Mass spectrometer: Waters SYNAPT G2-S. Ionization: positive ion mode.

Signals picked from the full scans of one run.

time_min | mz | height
0.06 | 149.024 | 3.1e2
0.08 | 128.956 | 1.8e2
0.08 | 170.131 | 9.0e1
0.09 | 82.998 | 1.8e2
0.11 | 155.155 | 6.8e1
0.11 | 124.025 | 3.3e2
0.13 | 281.102 | 9.9e1
0.14 | 150.112 | 2.1e2
0.14 | 140.002 | 1.0e2
0.14 | 195.120 | 1.2e2
0.14 | 429.042 | 1.2e2
0.14 | 171.150 | 1.7e2
0.14 | 156.076 | 1.4e2
0.14 | 768.123 | 2.0e2
0.15 | 508.001 | 1.1e2
0.15 | 450.022 | 6.7e1
0.15 | 365.104 | 1.0e2
0.16 | 183.113 | 2.3e2
0.16 | 163.041 | 1.4e2
0.17 | 186.058 | 1.4e2
0.18 | 177.127 | 1.4e2
0.18 | 175.053 | 8.1e1
0.18 | 200.147 | 5.4e1
0.19 | 128.954 | 2.5e2
0.19 | 150.114 | 1.8e2
0.19 | 413.269 | 9.4e1
0.19 | 170.129 | 1.4e2
0.20 | 132.103 | 7.5e1
0.20 | 219.055 | 9.8e1
0.21 | 385.064 | 7.4e1
0.21 | 293.110 | 4.7e1
0.22 | 149.024 | 2.5e2
0.22 | 126.077 | 6.3e1
0.22 | 139.050 | 1.7e2
0.25 | 171.150 | 3.0e2
0.25 | 140.002 | 1.5e2
0.25 | 210.112 | 8.2e1
0.26 | 159.059 | 7.9e1
0.26 | 157.042 | 2.6e2
0.26 | 111.091 | 2.2e2
0.26 | 150.112 | 2.5e2
0.26 | 768.114 | 1.9e2
0.28 | 450.015 | 9.7e1
0.28 | 121.039 | 6.0e1
0.29 | 124.025 | 3.3e2
0.29 | 261.128 | 1.2e2
0.29 | 384.563 | 1.7e2
0.29 | 177.128 | 1.6e2
0.31 | 769.131 | 1.4e2
0.32 | 157.044 | 2.3e2
0.32 | 199.181 | 1.1e2
0.32 | 210.111 | 6.2e1
0.33 | 128.954 | 2.8e2
0.33 | 132.103 | 8.8e1
0.33 | 508.003 | 8.1e1
0.34 | 219.056 | 1.5e2
0.34 | 139.050 | 1.7e2
0.34 | 790.106 | 6.8e1
0.36 | 89.071 | 1.0e2
0.36 | 384.562 | 1.0e2
0.36 | 126.079 | 9.9e1
0.37 | 170.095 | 1.7e2
0.37 | 140.002 | 1.4e2
0.37 | 197.127 | 1.3e2
0.37 | 163.039 | 1.0e2
0.37 | 170.128 | 1.4e2
0.37 | 84.000 | 6.9e1
0.39 | 126.023 | 2.3e2
0.39 | 161.095 | 1.4e2
0.39 | 187.125 | 9.1e1
0.41 | 150.113 | 2.9e2
0.42 | 281.099 | 1.3e2
0.43 | 89.072 | 9.0e1
0.43 | 768.118 | 2.3e2
0.43 | 508.009 | 6.2e1
0.46 | 261.127 | 1.0e2
0.48 | 136.062 | 3.2e2
0.48 | 132.102 | 1.6e2
0.49 | 197.128 | 1.4e2
0.50 | 171.151 | 2.2e2
0.50 | 157.041 | 2.2e2
0.50 | 150.102 | 6.0e1
0.51 | 768.117 | 2.1e2
0.51 | 219.058 | 2.0e2
0.51 | 121.040 | 1.4e2
0.51 | 182.190 | 9.8e1
0.52 | 301.075 | 6.9e1
0.53 | 126.077 | 8.1e1
0.53 | 187.125 | 7.0e1
0.53 | 171.148 | 2.0e2
0.53 | 163.037 | 2.0e2
0.54 | 183.114 | 2.1e2
0.54 | 768.126 | 1.4e2
0.54 | 122.059 | 9.7e1
0.54 | 142.036 | 8.5e1
0.55 | 128.954 | 3.2e2
0.56 | 429.039 | 1.4e2
0.56 | 428.038 | 2.6e2
0.57 | 137.066 | 1.1e2
0.57 | 256.967 | 7.4e1
0.58 | 140.094 | 9.4e1
0.58 | 111.092 | 2.1e2
0.58 | 187.128 | 1.1e2
0.58 | 126.076 | 7.1e1
0.59 | 170.128 | 1.3e2
0.59 | 157.043 | 2.0e2
0.59 | 140.002 | 1.7e2
0.60 | 124.024 | 3.5e2
0.60 | 149.024 | 2.4e2
0.60 | 187.123 | 8.8e1
0.61 | 136.076 | 1.1e2
0.61 | 200.146 | 9.6e1
0.62 | 197.127 | 8.7e1
0.62 | 136.063 | 1.7e2
0.62 | 156.077 | 1.8e2
0.62 | 152.055 | 1.3e2
0.63 | 177.128 | 1.6e2
0.63 | 413.264 | 1.2e2
0.63 | 128.954 | 2.4e2
0.67 | 125.025 | 1.9e2
0.67 | 384.563 | 1.6e2
0.67 | 126.022 | 1.2e2
0.68 | 84.996 | 7.3e1
0.69 | 101.009 | 8.0e1
0.69 | 768.116 | 1.0e2
0.70 | 132.102 | 6.5e1
0.71 | 264.931 | 1.2e2
0.73 | 82.998 | 3.6e2
0.73 | 170.095 | 2.2e2
0.73 | 111.092 | 1.6e2
0.73 | 384.565 | 1.4e2
0.73 | 210.113 | 1.3e2
0.73 | 301.076 | 1.2e2
0.74 | 293.110 | 7.8e1
0.75 | 157.043 | 3.5e2
0.76 | 199.181 | 1.0e2
0.76 | 163.039 | 8.4e1
0.76 | 124.025 | 3.4e2
0.77 | 171.149 | 2.8e2
0.77 | 450.022 | 1.4e2
0.77 | 125.026 | 9.9e1
0.77 | 256.964 | 2.1e2
0.78 | 187.127 | 9.7e1
0.78 | 195.121 | 9.6e1
0.78 | 126.023 | 7.0e1
0.78 | 140.093 | 4.8e1
0.78 | 149.023 | 2.5e2
0.78 | 384.562 | 1.7e2
0.79 | 150.114 | 1.9e2
0.79 | 759.222 | 6.6e1
0.79 | 121.040 | 8.6e1
0.80 | 170.130 | 1.6e2
0.81 | 197.128 | 1.7e2
0.81 | 256.965 | 1.6e2
0.81 | 126.079 | 9.5e1
0.81 | 175.053 | 6.8e1
0.82 | 219.057 | 1.2e2
0.82 | 139.051 | 1.0e2
0.82 | 145.098 | 1.7e2
0.83 | 199.180 | 1.5e2
0.83 | 136.062 | 3.0e2
0.83 | 177.127 | 1.1e2
0.83 | 161.096 | 1.6e2
0.84 | 395.550 | 2.0e2
0.84 | 182.190 | 1.1e2
0.84 | 110.072 | 7.9e1
0.85 | 166.109 | 7.3e1
0.85 | 187.126 | 1.3e2
0.88 | 183.112 | 3.6e2
0.88 | 140.003 | 2.1e2
0.88 | 159.060 | 1.3e2
0.88 | 135.044 | 1.2e2
0.89 | 132.103 | 1.4e2
0.89 | 150.112 | 2.3e2
0.89 | 171.151 | 1.7e2
0.91 | 125.026 | 1.0e2
0.92 | 384.560 | 1.2e2
0.92 | 126.022 | 1.6e2
0.92 | 82.998 | 3.0e2
0.92 | 156.079 | 8.8e1
0.93 | 365.107 | 1.1e2
0.94 | 199.182 | 1.5e2
0.95 | 450.018 | 8.5e1
0.95 | 159.059 | 9.9e1
0.95 | 157.045 | 8.0e1
0.96 | 197.128 | 2.2e2
0.96 | 177.128 | 1.7e2
0.96 | 768.121 | 1.5e2
0.96 | 410.023 | 9.7e1
0.96 | 261.130 | 8.7e1
0.97 | 281.100 | 1.6e2
0.97 | 105.035 | 6.6e1
0.98 | 256.969 | 1.1e2
0.98 | 170.096 | 8.6e1
0.98 | 181.107 | 6.9e1
0.98 | 128.953 | 2.1e2
0.98 | 384.563 | 1.4e2
0.98 | 126.077 | 1.2e2
0.98 | 250.119 | 9.5e1
0.99 | 132.102 | 9.0e1
1.00 | 126.022 | 9.3e1
1.00 | 195.122 | 1.6e2
1.00 | 214.955 | 9.9e1
1.01 | 140.004 | 1.2e2
1.02 | 171.148 | 2.4e2
1.02 | 111.092 | 2.1e2
1.02 | 102.968 | 6.3e1
1.02 | 157.042 | 2.3e2
1.02 | 429.038 | 1.9e2
1.02 | 450.019 | 1.8e2
1.02 | 258.915 | 4.0e1
1.03 | 636.051 | 2.7e2
1.03 | 101.008 | 1.2e2
1.03 | 139.050 | 8.5e1
1.03 | 181.111 | 8.2e1
1.04 | 159.117 | 7.7e1
1.04 | 142.035 | 7.4e1
1.04 | 83.999 | 6.3e1
1.05 | 140.001 | 1.9e2
1.05 | 136.932 | 1.8e2
1.05 | 197.127 | 1.3e2
1.05 | 240.988 | 8.9e1
1.05 | 450.013 | 1.6e2
1.05 | 384.567 | 1.3e2
1.05 | 175.053 | 8.9e1
1.05 | 183.112 | 2.7e2
1.05 | 150.112 | 2.3e2
1.06 | 164.920 | 1.6e2
1.06 | 187.127 | 1.5e2
1.08 | 163.040 | 1.1e2
1.09 | 156.076 | 1.3e2
1.11 | 82.998 | 2.1e2
1.11 | 222.114 | 9.9e1
1.12 | 183.114 | 1.4e2
1.13 | 508.001 | 3.2e2
1.13 | 129.101 | 1.7e2
1.13 | 141.067 | 1.0e2
1.13 | 281.099 | 9.1e1
1.13 | 149.024 | 2.7e2
1.13 | 365.103 | 2.5e2
1.14 | 413.266 | 1.5e2
1.14 | 122.061 | 1.2e2
1.14 | 384.563 | 1.6e2
1.15 | 171.149 | 3.0e2
1.16 | 195.122 | 2.0e2
1.16 | 139.050 | 1.3e2
1.16 | 183.112 | 2.9e2
1.17 | 161.096 | 1.6e2
1.17 | 157.044 | 2.4e2
1.19 | 508.008 | 9.8e1
1.19 | 132.104 | 6.5e1
1.19 | 261.072 | 1.3e2
1.20 | 171.149 | 2.2e2
1.20 | 122.995 | 9.3e1
1.20 | 247.008 | 1.8e2
1.21 | 434.044 | 1.5e2
1.21 | 104.993 | 1.4e2
1.21 | 768.120 | 7.4e1
1.21 | 219.057 | 8.9e1
1.22 | 149.023 | 2.3e2
1.22 | 157.042 | 3.1e2
1.22 | 97.006 | 2.3e2
1.22 | 384.563 | 1.7e2
1.22 | 140.001 | 1.1e2
1.23 | 112.980 | 2.3e2
1.23 | 285.102 | 3.1e2
1.23 | 164.003 | 9.6e1
1.23 | 197.127 | 2.0e2
1.23 | 122.994 | 1.4e2
1.24 | 231.033 | 1.4e2
1.24 | 105.033 | 8.1e1
1.25 | 301.072 | 1.2e2
1.26 | 83.999 | 5.4e1
1.27 | 170.129 | 2.5e2
1.27 | 197.131 | 1.0e2
1.30 | 164.128 | 2.8e2
1.30 | 187.126 | 1.6e2
1.30 | 219.056 | 1.1e2
1.31 | 135.045 | 1.5e2
1.31 | 189.023 | 1.0e2
1.31 | 197.127 | 2.3e2
1.31 | 768.128 | 1.1e2
1.32 | 157.044 | 1.9e2
1.33 | 281.100 | 1.4e2
1.33 | 170.096 | 1.1e2
1.33 | 301.075 | 1.1e2
1.33 | 102.968 | 1.1e2
1.33 | 240.988 | 7.7e1
1.34 | 197.128 | 1.2e2
1.35 | 125.026 | 1.2e2
1.35 | 163.040 | 8.3e1
1.35 | 104.993 | 5.2e1
1.36 | 122.994 | 1.0e2
1.36 | 126.077 | 1.5e2
1.37 | 150.113 | 2.3e2
1.37 | 171.152 | 1.5e2
1.37 | 129.103 | 8.2e1
1.38 | 262.981 | 6.5e1
1.38 | 384.563 | 1.7e2
1.39 | 285.101 | 1.4e2
1.39 | 183.112 | 3.5e2
1.39 | 111.090 | 1.9e2
1.39 | 413.266 | 9.2e1
1.39 | 180.975 | 6.9e1
1.40 | 281.100 | 1.0e2
1.40 | 177.126 | 1.8e2
1.40 | 126.077 | 7.5e1
1.40 | 126.022 | 7.3e1
1.41 | 128.953 | 1.9e2
1.41 | 170.128 | 1.7e2
1.41 | 768.122 | 7.5e1
1.42 | 280.094 | 3.6e2
1.42 | 112.981 | 2.3e2
1.42 | 187.124 | 1.0e2
1.42 | 149.027 | 2.0e2
1.43 | 136.062 | 3.0e2
1.43 | 82.998 | 3.5e2
1.43 | 122.994 | 9.9e1
1.44 | 102.970 | 9.1e1
1.44 | 222.115 | 8.8e1
1.44 | 219.057 | 1.0e2
1.45 | 112.979 | 1.6e2
1.46 | 171.149 | 2.5e2
1.46 | 139.049 | 8.1e1
1.46 | 183.112 | 2.7e2
1.46 | 101.008 | 1.1e2
1.47 | 194.115 | 3.2e2
1.47 | 240.986 | 1.7e2
1.47 | 170.130 | 1.2e2
1.47 | 199.182 | 1.1e2
1.47 | 187.127 | 1.7e2
1.47 | 149.028 | 8.4e1
1.48 | 140.002 | 2.3e2
1.48 | 136.063 | 1.7e2
1.48 | 126.023 | 1.1e2
1.48 | 759.233 | 7.4e1
1.48 | 212.987 | 7.1e1
1.48 | 149.023 | 3.3e2
1.48 | 157.041 | 1.2e2
1.48 | 122.994 | 1.3e2
1.51 | 111.091 | 2.0e2
1.51 | 158.998 | 8.9e1
1.52 | 136.932 | 1.5e2
1.52 | 507.998 | 5.4e1
1.52 | 126.078 | 1.0e2
1.53 | 338.968 | 8.3e1
1.53 | 219.059 | 1.0e2
1.53 | 149.028 | 1.7e2
1.53 | 125.027 | 1.0e2
1.53 | 429.041 | 7.0e1
1.53 | 183.115 | 2.2e2
1.54 | 164.129 | 1.3e2
1.55 | 183.113 | 1.6e2
1.56 | 199.180 | 1.2e2
1.57 | 214.953 | 1.9e2
1.57 | 111.093 | 1.2e2
1.57 | 262.981 | 6.7e1
1.58 | 128.953 | 2.9e2
1.58 | 187.128 | 1.1e2
1.58 | 161.097 | 1.5e2
1.58 | 159.117 | 9.5e1
1.58 | 197.127 | 1.0e2
1.58 | 122.060 | 9.9e1
1.60 | 240.987 | 1.7e2
1.60 | 102.969 | 1.0e2
1.61 | 140.003 | 3.0e2
1.61 | 101.008 | 1.1e2
1.61 | 84.995 | 1.1e2
1.62 | 177.127 | 1.3e2
1.62 | 170.096 | 1.2e2
1.62 | 164.129 | 9.6e1
1.62 | 171.149 | 2.2e2
1.62 | 159.056 | 9.2e1
1.63 | 135.043 | 4.7e1
1.64 | 99.980 | 1.5e2
1.64 | 385.065 | 7.4e1
1.65 | 197.127 | 1.6e2
1.65 | 214.954 | 1.3e2
1.65 | 172.943 | 1.1e2
1.65 | 105.034 | 7.3e1
1.67 | 126.022 | 8.1e1
1.67 | 112.978 | 7.9e1
1.68 | 161.097 | 2.4e2
1.69 | 219.055 | 1.2e2
1.72 | 122.059 | 7.9e1
1.73 | 428.038 | 3.5e2
1.73 | 171.151 | 2.5e2
1.73 | 101.008 | 1.2e2
1.75 | 133.065 | 9.7e1
1.75 | 112.981 | 1.6e2
1.75 | 508.007 | 4.9e1
1.75 | 170.129 | 2.4e2
1.75 | 214.954 | 1.7e2
1.75 | 157.976 | 8.9e1
1.75 | 126.022 | 7.5e1
1.75 | 281.097 | 8.9e1
1.75 | 262.982 | 8.2e1
1.76 | 149.023 | 2.5e2
1.77 | 111.092 | 1.8e2
1.77 | 187.125 | 1.2e2
